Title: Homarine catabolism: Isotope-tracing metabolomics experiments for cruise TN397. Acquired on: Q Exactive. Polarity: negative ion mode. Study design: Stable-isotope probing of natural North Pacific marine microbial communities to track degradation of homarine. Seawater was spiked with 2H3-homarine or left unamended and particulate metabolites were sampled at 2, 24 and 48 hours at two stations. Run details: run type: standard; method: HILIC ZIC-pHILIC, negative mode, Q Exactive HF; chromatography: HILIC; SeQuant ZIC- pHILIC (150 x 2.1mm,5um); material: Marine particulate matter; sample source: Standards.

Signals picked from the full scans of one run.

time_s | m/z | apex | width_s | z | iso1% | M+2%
332 | 131.043 | 5.9e4 | 29 | - | - | -
332 | 137.054 | 5.7e4 | 27 | - | - | -
332 | 172.071 | 5.5e4 | 6 | - | - | -
332 | 92.013 | 4.2e4 | 7 | - | - | -
332 | 129.055 | 3.9e4 | 8 | - | - | -
333 | 119.048 | 4.7e4 | 15 | - | - | -
334 | 76.987 | 4.5e5 | 6 | - | - | -
334 | 61.115 | 3.1e5 | 21 | - | - | -
334 | 88.039 | 6.1e4 | 33 | - | - | -
334 | 141.066 | 6.0e4 | 30 | - | - | -
334 | 158.035 | 5.3e4 | 6 | - | - | -
334 | 124.059 | 4.1e4 | 5 | - | - | -
335 | 101.035 | 1.0e5 | 18 | - | - | -
335 | 82.960 | 7.4e4 | 41 | - | - | -
335 | 74.993 | 6.8e4 | 22 | - | - | -
335 | 139.937 | 6.0e4 | 13 | - | - | -
335 | 107.060 | 5.9e4 | 16 | - | - | -
335 | 221.155 | 5.9e4 | 51 | - | - | -
336 | 83.043 | 8.0e4 | 26 | - | - | -
336 | 178.062 | 7.8e4 | 18 | - | - | -
336 | 172.051 | 5.0e4 | 20 | - | - | -
337 | 108.044 | 5.4e4 | 18 | - | - | -
337 | 151.051 | 6.7e4 | 58 | - | - | -
337 | 164.065 | 5.4e4 | 10 | - | - | -
337 | 224.094 | 5.3e4 | 10 | - | - | -
337 | 149.071 | 3.9e4 | 5 | - | - | -
338 | 61.004 | 1.1e5 | 8 | - | - | -
338 | 134.054 | 6.6e4 | 40 | - | - | -
338 | 100.003 | 6.2e4 | 70 | - | - | -
338 | 131.061 | 5.7e4 | 26 | - | - | -
339 | 249.045 | 4.1e4 | 12 | - | - | -
340 | 61.027 | 8.8e4 | 19 | - | - | -
340 | 129.091 | 7.7e4 | 104 | - | - | -
340 | 85.003 | 6.2e4 | 12 | - | - | -
340 | 112.985 | 4.6e4 | 12 | - | - | -
341 | 182.047 | 5.2e4 | 19 | - | - | -
341 | 199.062 | 4.2e4 | 10 | - | - | -
342 | 115.006 | 5.8e4 | 29 | - | - | -
342 | 71.013 | 5.4e4 | 15 | - | - | -
342 | 165.041 | 4.2e4 | 10 | - | - | -
342 | 96.959 | 4.1e4 | 7 | - | - | -
343 | 96.976 | 3.1e5 | 150 | - | - | -
343 | 68.024 | 9.2e4 | 40 | - | - | -
343 | 114.935 | 8.6e4 | 20 | - | - | -
343 | 336.328 | 6.4e4 | 46 | - | - | -
343 | 164.057 | 5.4e4 | 5 | - | - | -
343 | 255.100 | 3.8e4 | 12 | - | - | -
344 | 97.040 | 4.8e5 | 51 | - | - | -
344 | 138.066 | 4.2e5 | 35 | - | - | -
344 | 98.024 | 2.3e5 | 78 | - | - | -
344 | 112.051 | 1.8e5 | 6 | - | - | -
344 | 117.020 | 1.2e5 | 4 | - | - | -
344 | 116.034 | 1.1e5 | 5 | - | - | -
344 | 126.030 | 9.9e4 | 22 | - | - | -
344 | 99.055 | 9.3e4 | 5 | - | - | -
344 | 93.020 | 8.4e4 | 55 | - | - | -
344 | 178.073 | 7.8e4 | 9 | - | - | -
344 | 193.073 | 7.4e4 | 29 | - | - | -
344 | 87.019 | 6.3e4 | 59 | - | - | -
344 | 123.030 | 5.7e4 | 26 | - | - | -
344 | 132.020 | 5.4e4 | 24 | - | - | -
344 | 139.062 | 5.3e4 | 18 | - | - | -
344 | 180.077 | 4.9e4 | 23 | - | - | -
344 | 114.055 | 4.4e4 | 6 | - | - | -
344 | 177.041 | 3.8e4 | 7 | - | - | -
345 | 110.071 | 6.3e4 | 58 | - | - | -
345 | 109.941 | 5.4e4 | 38 | - | - | -
345 | 129.055 | 4.1e4 | 9 | - | - | -
346 | 63.999 | 1.1e5 | 162 | - | - | -
346 | 151.070 | 5.0e4 | 12 | - | - | -
346 | 97.051 | 4.4e4 | 11 | - | - | -
346 | 105.983 | 4.2e4 | 7 | - | - | -
347 | 230.105 | 6.5e4 | 48 | - | - | -
347 | 80.916 | 5.3e4 | 37 | - | - | -
348 | 239.140 | 7.3e4 | 49 | - | - | -
348 | 97.003 | 5.7e4 | 27 | - | - | -
348 | 139.937 | 6.8e4 | 8 | - | - | -
349 | 238.128 | 4.6e4 | 31 | - | - | -
349 | 117.928 | 4.4e4 | 29 | - | - | -
349 | 311.169 | 4.2e4 | 17 | - | - | -
350 | 137.940 | 2.4e5 | 179 | - | - | -
350 | 132.039 | 5.6e4 | 19 | - | - | -
350 | 227.202 | 5.3e4 | 18 | - | - | -
351 | 154.947 | 9.0e4 | 42 | - | - | -
354 | 164.065 | 6.2e4 | 25 | - | - | -
354 | 82.048 | 5.6e4 | 15 | - | - | -
354 | 96.959 | 5.4e4 | 30 | - | - | -
354 | 108.032 | 4.9e4 | 16 | - | - | -
355 | 123.019 | 9.6e4 | 18 | - | - | -
355 | 117.019 | 7.7e4 | 8 | - | - | -
355 | 83.043 | 6.7e4 | 11 | - | - | -
355 | 126.066 | 6.5e4 | 30 | - | - | -
355 | 139.062 | 6.2e4 | 12 | - | - | -
355 | 191.057 | 6.1e4 | 43 | - | - | -
356 | 166.062 | 1.1e5 | 20 | - | - | -
356 | 99.055 | 7.9e4 | 11 | - | - | -
356 | 77.969 | 5.3e4 | 39 | - | - | -
356 | 158.055 | 4.7e4 | 20 | - | - | -
357 | 149.054 | 5.9e4 | 12 | - | - | -
357 | 114.055 | 5.9e4 | 15 | - | - | -
